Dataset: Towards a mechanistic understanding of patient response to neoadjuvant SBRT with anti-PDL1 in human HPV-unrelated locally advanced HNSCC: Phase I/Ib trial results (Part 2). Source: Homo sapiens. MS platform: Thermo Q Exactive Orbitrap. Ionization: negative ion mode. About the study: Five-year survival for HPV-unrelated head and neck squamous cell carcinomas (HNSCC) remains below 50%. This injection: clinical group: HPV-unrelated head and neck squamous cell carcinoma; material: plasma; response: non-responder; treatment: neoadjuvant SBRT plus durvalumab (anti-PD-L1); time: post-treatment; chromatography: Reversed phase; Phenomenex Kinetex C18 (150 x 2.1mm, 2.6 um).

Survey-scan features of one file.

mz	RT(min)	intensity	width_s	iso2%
166.040	3.22	3.2e4	4	-
214.048	3.22	3.1e4	8	-
277.059	3.22	3.0e4	5	-
194.010	3.22	3.0e4	8	-
147.049	3.22	2.7e4	5	-
183.067	3.25	1.4e5	52	-
150.041	3.26	3.4e4	6	-
197.070	3.26	2.8e4	5	-
251.080	3.26	2.6e4	3	-
198.061	3.26	3.5e4	26	-
142.022	3.27	1.2e5	39	-
173.070	3.27	3.3e4	9	-
114.008	3.27	1.6e5	6	-
156.038	3.27	7.1e4	32	-
105.044	3.28	1.7e5	54	-
161.082	3.28	1.6e5	52	-
237.089	3.28	1.4e5	52	-
200.093	3.28	1.4e5	39	-
91.012	3.28	1.4e5	23	-
269.248	3.28	1.3e5	2	-
121.003	3.28	1.2e5	53	-
100.014	3.28	8.8e4	16	-
201.089	3.28	8.0e4	19	-
85.003	3.28	7.2e4	14	-
94.011	3.28	6.6e4	34	-
112.998	3.28	5.6e4	32	-
192.015	3.28	5.1e4	8	-
119.060	3.28	4.7e4	52	-
224.094	3.28	4.6e4	33	-
141.029	3.28	4.6e4	16	-
135.055	3.28	4.6e4	53	-
178.061	3.28	4.5e4	58	-
228.088	3.28	4.3e4	53	-
206.031	3.28	4.0e4	6	-
104.000	3.28	3.6e4	4	-
183.018	3.28	2.6e4	3	-
107.036	3.29	1.4e5	48	-
134.071	3.29	1.2e5	57	-
94.040	3.29	9.8e4	27	-
158.059	3.29	7.9e4	52	-
162.077	3.29	6.5e4	52	-
201.077	3.29	4.3e4	39	-
148.070	3.29	3.9e4	19	-
174.066	3.29	3.9e4	17	-
136.033	3.29	3.4e4	6	-
268.095	3.29	3.3e4	14	-
279.111	3.29	3.7e4	6	-
208.026	3.30	6.3e4	28	-
195.067	3.30	6.1e4	51	-
266.080	3.30	5.9e4	47	-
175.044	3.30	5.9e4	49	-
184.038	3.30	4.7e4	51	-
196.038	3.30	4.2e4	30	-
160.910	3.30	2.8e4	4	-
223.037	3.30	1.3e5	19	-
214.036	3.30	1.1e5	32	-
173.057	3.30	9.2e4	49	-
238.048	3.30	8.8e4	32	-
179.035	3.30	7.2e4	32	-
66.016	3.30	6.2e4	48	-
229.084	3.30	6.1e4	39	-
264.064	3.30	6.0e4	32	-
250.048	3.30	5.9e4	50	-
226.048	3.30	5.3e4	18	-
187.045	3.30	5.3e4	39	-
169.034	3.30	5.2e4	39	-
208.050	3.30	5.1e4	32	-
218.068	3.30	4.9e4	50	-
174.049	3.30	4.5e4	3	-
174.005	3.30	4.5e4	35	-
182.034	3.30	4.0e4	49	-
231.042	3.30	3.8e4	6	-
129.045	3.30	3.7e4	48	-
116.011	3.30	3.7e4	6	-
236.032	3.30	3.6e4	3	-
276.064	3.30	3.3e4	4	-
178.049	3.30	3.3e4	8	-
215.057	3.30	2.6e4	2	-
179.020	3.33	4.8e4	3	-
139.014	3.33	4.0e4	10	-
100.022	3.33	3.7e4	4	-
175.037	3.33	3.6e4	15	-
191.020	3.33	3.5e4	3	-
179.056	3.33	6.9e4	43	-
128.024	3.34	1.6e5	39	-
119.047	3.34	1.5e5	50	-
132.006	3.34	1.4e5	49	-
211.037	3.34	1.4e5	52	-
197.046	3.34	1.2e5	29	-
192.031	3.34	1.2e5	39	-
210.041	3.34	1.2e5	50	-
224.068	3.34	1.2e5	49	-
158.054	3.34	1.1e5	50	-
185.033	3.34	1.1e5	52	-
154.040	3.34	1.0e5	39	-
188.020	3.34	1.0e5	32	-
115.029	3.34	9.9e4	39	-
206.046	3.34	9.9e4	32	-
168.043	3.34	9.6e4	43	-
158.022	3.34	9.6e4	49	-
170.035	3.34	8.8e4	19	-
196.050	3.34	8.0e4	43	-
200.021	3.34	7.9e4	52	-
173.065	3.34	7.7e4	32	-
219.042	3.34	7.2e4	39	-
240.063	3.34	6.8e4	32	-
148.001	3.34	6.6e4	19	-
222.042	3.34	6.6e4	39	-
185.021	3.34	6.5e4	50	-
226.073	3.34	6.2e4	50	-
153.020	3.34	5.9e4	46	-
164.033	3.34	5.8e4	23	-
143.024	3.34	5.7e4	17	-
157.027	3.34	5.5e4	30	-
195.030	3.34	5.5e4	38	-
220.062	3.34	5.2e4	30	-
149.034	3.34	5.1e4	52	-
260.069	3.34	4.7e4	31	-
232.037	3.34	4.5e4	44	-
249.064	3.34	3.8e4	51	-
96.031	3.34	3.6e4	17	-
253.048	3.34	3.4e4	8	-
194.021	3.34	3.3e4	13	-
83.000	3.34	3.0e4	2	-
88.005	3.34	2.5e4	4	-
79.029	3.35	1.7e5	39	-
137.046	3.35	1.4e5	52	-
196.026	3.35	1.3e5	50	-
239.068	3.35	1.1e5	52	-
181.026	3.35	1.0e5	43	-
199.062	3.35	8.2e4	52	-
209.021	3.35	7.0e4	44	-
106.027	3.35	6.9e4	16	-
262.084	3.35	6.5e4	40	-
150.017	3.35	5.1e4	39	-
127.016	3.35	4.4e4	4	-
136.998	3.35	4.4e4	13	-
193.051	3.35	4.4e4	16	-
189.060	3.35	4.0e4	30	-
228.063	3.35	3.9e4	21	-
166.040	3.35	3.6e4	8	-
278.116	3.35	3.3e4	11	-
112.014	3.35	3.0e4	3	-
251.080	3.35	3.0e4	3	-
186.053	3.35	3.0e4	6	-
203.044	3.35	3.0e4	3	-
114.018	3.35	2.7e4	3	-
162.053	3.35	3.5e4	40	-
170.010	3.36	1.2e5	39	-
201.041	3.36	7.0e4	48	-
251.068	3.36	6.4e4	17	-
231.063	3.36	5.2e4	32	-
143.018	3.36	4.3e4	13	-
173.029	3.36	4.1e4	32	-
277.095	3.36	3.8e4	29	-
205.026	3.36	3.7e4	7	-
268.059	3.36	3.6e4	8	-
203.068	3.36	3.4e4	10	-
256.058	3.36	3.0e4	6	-
170.071	3.36	2.9e4	1	-
197.034	3.38	5.6e4	48	-
261.064	3.38	5.2e4	27	-
198.029	3.38	3.8e4	26	-
186.030	3.38	3.7e4	15	-
239.032	3.38	3.5e4	4	-
173.070	3.38	3.3e4	7	-
198.065	3.38	3.3e4	10	-
110.023	3.38	2.8e4	2	-
169.015	3.39	1.7e5	52	-
160.050	3.39	1.7e5	50	-
212.057	3.39	1.7e5	32	-
160.038	3.39	1.6e5	43	-
162.030	3.39	1.5e5	43	-
236.069	3.39	1.3e5	46	-
160.014	3.39	1.3e5	53	-
201.052	3.39	1.3e5	43	-
165.020	3.39	1.2e5	32	-
129.019	3.39	1.2e5	39	-
145.038	3.39	1.2e5	50	-
187.025	3.39	9.8e4	38	-
174.030	3.39	9.5e4	32	-
171.054	3.39	9.4e4	47	-
224.057	3.39	9.1e4	43	-
210.053	3.39	9.0e4	39	-
248.069	3.39	9.0e4	32	-
234.053	3.39	8.9e4	43	-
229.047	3.39	8.9e4	52	-
216.052	3.39	8.8e4	32	-
156.043	3.39	7.5e4	43	-
233.058	3.39	7.1e4	32	-
246.053	3.39	5.9e4	44	-
173.009	3.39	5.7e4	49	-
162.049	3.39	5.7e4	42	-
181.039	3.39	5.6e4	19	-
226.036	3.39	5.2e4	25	-
179.023	3.39	5.1e4	17	-
189.052	3.39	5.0e4	32	-
210.065	3.39	5.0e4	48	-
133.022	3.39	4.8e4	45	-
211.062	3.39	4.5e4	32	-
263.080	3.39	4.5e4	51	-
209.046	3.39	4.3e4	24	-
213.041	3.39	4.3e4	40	-
226.061	3.39	3.8e4	16	-
236.057	3.39	3.8e4	10	-
174.053	3.39	3.8e4	32	-
86.023	3.39	3.7e4	43	-
192.015	3.39	3.5e4	13	-
164.057	3.39	3.5e4	20	-
178.036	3.39	3.5e4	15	-
221.046	3.39	3.5e4	2	-
274.085	3.39	3.0e4	8	-
156.056	3.39	1.6e5	51	-
104.011	3.39	1.3e5	23	-
208.062	3.39	1.3e5	43	-
145.027	3.39	1.2e5	46	-
105.019	3.39	1.0e5	14	-
77.013	3.39	9.8e4	39	-
105.008	3.39	9.5e4	6	-
187.036	3.39	9.5e4	52	-
107.995	3.39	9.4e4	14	-
183.050	3.39	7.7e4	17	-
118.023	3.39	7.6e4	46	-
140.012	3.39	7.3e4	32	-
254.079	3.39	7.2e4	28	-
117.008	3.39	7.0e4	17	-
241.048	3.39	6.5e4	17	-
81.044	3.39	6.3e4	27	-
222.078	3.39	6.1e4	46	-
127.016	3.39	6.1e4	3	-
212.045	3.39	6.0e4	32	-
145.022	3.39	5.7e4	18	-
199.049	3.39	5.7e4	32	-
161.033	3.39	5.4e4	53	-
147.043	3.39	5.2e4	23	-
189.028	3.39	5.0e4	32	-
249.053	3.39	4.9e4	12	-
185.010	3.39	4.7e4	28	-
188.045	3.39	4.3e4	11	-
197.082	3.39	4.2e4	52	-
91.005	3.39	4.1e4	33	-
172.034	3.39	3.9e4	5	-
278.079	3.39	3.8e4	24	-
242.068	3.39	3.0e4	4	-
161.022	3.39	3.0e4	2	-
148.070	3.40	4.0e4	22	-
275.080	3.41	5.0e4	27	-
235.037	3.41	4.0e4	25	-
212.021	3.41	3.7e4	6	-
279.075	3.41	3.4e4	10	-
231.042	3.41	3.2e4	3	-
146.071	3.41	1.5e5	53	-
533.406	3.41	7.3e4	4	-
241.084	3.41	7.1e4	51	-
216.088	3.41	6.2e4	52	-
240.100	3.41	6.0e4	25	-
165.077	3.41	5.5e4	53	-
195.054	3.41	4.7e4	27	-
253.809	3.41	4.5e4	43	-
311.169	3.41	4.3e4	5	-
147.006	3.42	5.0e4	32	-
149.022	3.42	4.5e4	53	-
230.068	3.42	3.9e4	33	-
188.033	3.42	3.9e4	23	-
215.057	3.42	3.3e4	10	-
237.064	3.42	2.6e4	3	-
108.032	3.42	2.5e4	2	-
134.011	3.42	2.9e4	3	-
147.019	3.44	4.7e4	23	-
197.065	3.44	3.7e4	23	-
172.014	3.44	3.5e4	17	-
127.016	3.44	3.3e4	4	-
240.052	3.44	2.9e4	6	-
238.073	3.44	2.8e4	7	-
265.059	3.44	2.6e4	4	-
131.024	3.44	2.8e4	3	-
156.019	3.45	8.8e4	48	-
227.032	3.45	5.7e4	52	-
228.052	3.45	5.5e4	52	-
179.023	3.45	4.5e4	19	-
185.070	3.45	4.4e4	49	-
255.063	3.45	3.8e4	42	-
239.032	3.45	3.2e4	3	-
256.059	3.45	3.0e4	4	-
276.064	3.45	2.7e4	3	-
182.010	3.45	7.6e4	43	-
93.044	3.45	6.0e4	42	-
72.992	3.45	4.4e4	16	-
122.022	3.45	4.3e4	11	-
175.036	3.45	3.0e4	11	-
170.058	3.45	2.9e4	2	-
198.061	3.46	3.3e4	8	-
291.111	3.46	3.2e4	19	-
203.044	3.46	2.7e4	3	-
150.049	3.47	2.5e4	6	-
127.015	3.50	3.6e4	4	-
139.014	3.50	3.3e4	3	-
186.054	3.50	3.1e4	5	-
182.023	3.50	2.6e4	3	-
174.077	3.50	1.4e5	52	-
159.938	3.50	3.1e4	4	-
176.093	3.50	2.7e4	3	-
166.025	3.50	2.5e4	3	-
174.049	3.51	3.9e4	4	-
117.032	3.51	2.4e4	3	-
253.048	3.53	2.9e4	5	-
212.093	3.53	9.6e4	42	-
239.105	3.53	7.6e4	39	-
187.081	3.53	4.7e4	25	-
253.084	3.53	4.6e4	48	-
243.100	3.53	4.5e4	22	-
251.105	3.53	4.5e4	33	-
179.020	3.53	4.3e4	15	-
151.061	3.53	4.2e4	52	-
178.036	3.53	3.2e4	3	-
151.014	3.53	3.0e4	4	-
150.041	3.53	3.0e4	4	-
170.071	3.53	2.7e4	4	-
199.073	3.54	1.8e5	52	-
252.100	3.54	1.3e5	39	-
96.055	3.54	1.1e5	58	-
135.066	3.54	1.1e5	39	-
115.014	3.54	1.1e5	13	-
188.093	3.54	9.2e4	38	-
84.008	3.54	8.2e4	51	-
100.003	3.54	4.5e4	32	-
174.066	3.54	4.4e4	21	-
279.111	3.54	4.3e4	23	-
92.032	3.54	3.9e4	46	-
160.910	3.54	3.8e4	8	-
122.054	3.54	3.6e4	16	-
158.911	3.54	3.4e4	10	-
152.009	3.54	3.4e4	7	-
203.068	3.54	3.3e4	17	-
191.020	3.54	3.2e4	5	-
256.059	3.54	3.0e4	3	-
127.016	3.56	3.8e4	4	-
236.057	3.56	2.8e4	3	-
279.075	3.57	3.1e4	5	-
139.050	3.57	2.6e4	3	-
181.015	3.58	3.5e4	4	-
194.010	3.58	2.7e4	2	-
134.058	3.58	1.6e5	38	-
185.082	3.58	1.1e5	38	-
226.084	3.58	7.8e4	50	-
264.100	3.58	7.2e4	49	-
826.560	3.58	4.0e4	13	-
104.000	3.59	3.9e4	15	-
205.026	3.59	3.6e4	3	-
226.061	3.59	3.5e4	6	-
178.049	3.59	2.8e4	3	-
125.054	3.59	2.8e4	5	-
168.056	3.59	2.8e4	8	-
136.998	3.60	3.9e4	6	-
113.034	3.60	3.7e4	7	-
196.038	3.60	3.6e4	5	-
168.019	3.60	3.4e4	6	-
103.029	3.60	3.1e4	5	-
191.093	3.60	3.1e4	6	-
166.040	3.60	2.9e4	4	-
228.100	3.60	2.9e4	3	-
154.027	3.60	1.8e5	8	-
114.008	3.60	1.6e5	7	-
238.084	3.60	1.1e5	46	-
187.073	3.60	9.6e4	46	-
237.053	3.60	9.6e4	50	-
177.077	3.60	9.5e4	39	-
205.072	3.60	8.0e4	15	-
190.072	3.60	7.6e4	56	-
160.033	3.60	7.3e4	49	-
134.054	3.60	6.4e4	52	-
158.071	3.60	6.1e4	55	-
266.116	3.60	5.5e4	13	-
247.073	3.60	5.3e4	24	-
160.070	3.60	5.2e4	46	-
278.116	3.60	5.1e4	16	-
289.095	3.60	3.1e4	4	-
215.104	3.60	3.1e4	16	-
254.043	3.60	3.0e4	4	-
108.032	3.60	2.9e4	3	-
195.054	3.61	3.8e4	11	-
238.073	3.61	2.9e4	4	-
274.085	3.61	2.7e4	4	-
268.095	3.61	2.6e4	3	-
110.043	3.62	2.6e4	3	-
165.004	3.62	7.1e4	21	-
167.020	3.62	6.9e4	15	-
174.005	3.62	3.5e4	15	-
143.018	3.62	3.5e4	19	-
278.079	3.62	3.5e4	8	-
91.005	3.62	3.1e4	7	-
231.042	3.62	3.1e4	5	-
105.032	3.63	1.5e5	48	-
67.029	3.63	1.2e5	46	-
80.024	3.63	1.2e5	43	-
148.038	3.63	8.6e4	47	-
109.022	3.63	7.1e4	13	-
119.043	3.63	6.4e4	49	-
180.040	3.63	6.2e4	32	-
159.054	3.63	5.6e4	52	-
